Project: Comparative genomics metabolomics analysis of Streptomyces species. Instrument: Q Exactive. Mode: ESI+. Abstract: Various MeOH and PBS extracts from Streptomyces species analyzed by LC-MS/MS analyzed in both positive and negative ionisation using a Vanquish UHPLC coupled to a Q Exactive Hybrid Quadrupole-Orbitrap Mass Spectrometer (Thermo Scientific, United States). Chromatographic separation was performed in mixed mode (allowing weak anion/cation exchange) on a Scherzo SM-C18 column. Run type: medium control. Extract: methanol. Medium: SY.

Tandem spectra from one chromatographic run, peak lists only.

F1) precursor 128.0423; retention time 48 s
82.014 466
86.993 738
100.025 999
105.004 717
110.009 162
118.035 258
123.014 80

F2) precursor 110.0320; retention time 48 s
82.014 322
86.993 961
100.025 733
105.004 999

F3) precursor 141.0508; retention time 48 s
100.025 102
101.009 62
101.026 403
105.004 52
114.040 59
118.035 69
119.019 999
119.036 286
132.051 48
137.030 485

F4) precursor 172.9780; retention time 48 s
84.081 66
105.004 185
123.014 69
131.019 74
134.999 273
145.035 105
153.010 209
154.978 98
155.019 68
162.994 999

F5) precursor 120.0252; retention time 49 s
78.010 56
79.006 52
84.012 83
100.001 99
100.025 62
101.006 182
102.022 999
108.017 455
109.015 159

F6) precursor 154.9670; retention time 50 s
77.009 204
95.019 108
131.019 50
132.020 50
134.999 53
137.012 999
145.035 43
153.009 49

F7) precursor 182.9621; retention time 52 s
105.004 44
116.988 94
134.999 862
137.012 126
144.983 82
153.009 554
155.022 57
162.994 999
165.007 219
172.978 85

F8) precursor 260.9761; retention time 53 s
134.999 81
137.012 88
153.009 50
155.022 48
162.994 115
165.007 121
190.989 349
200.973 83
218.984 999

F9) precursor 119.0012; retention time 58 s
77.009 251
78.010 50
83.015 86
86.993 70
95.019 100
100.001 61
100.025 314
101.026 999
105.004 365
108.017 343

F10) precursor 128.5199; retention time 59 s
82.014 999
83.015 203
86.993 887
87.994 179
105.003 54
110.009 620
111.010 141

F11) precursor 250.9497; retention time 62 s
72.082 241
134.999 40
153.010 44
162.994 178
190.989 999
198.114 60
216.123 90
222.980 42
227.937 75
232.967 44

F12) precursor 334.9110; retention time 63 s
90.977 168
106.951 132
190.989 177
192.986 240
218.984 570
219.985 129
220.981 999
289.025 223
307.036 170
325.047 337

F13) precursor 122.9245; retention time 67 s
82.014 65
100.025 999
105.004 88
118.035 492
119.019 104

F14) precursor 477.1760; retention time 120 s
136.062 999
210.079 100
268.104 397
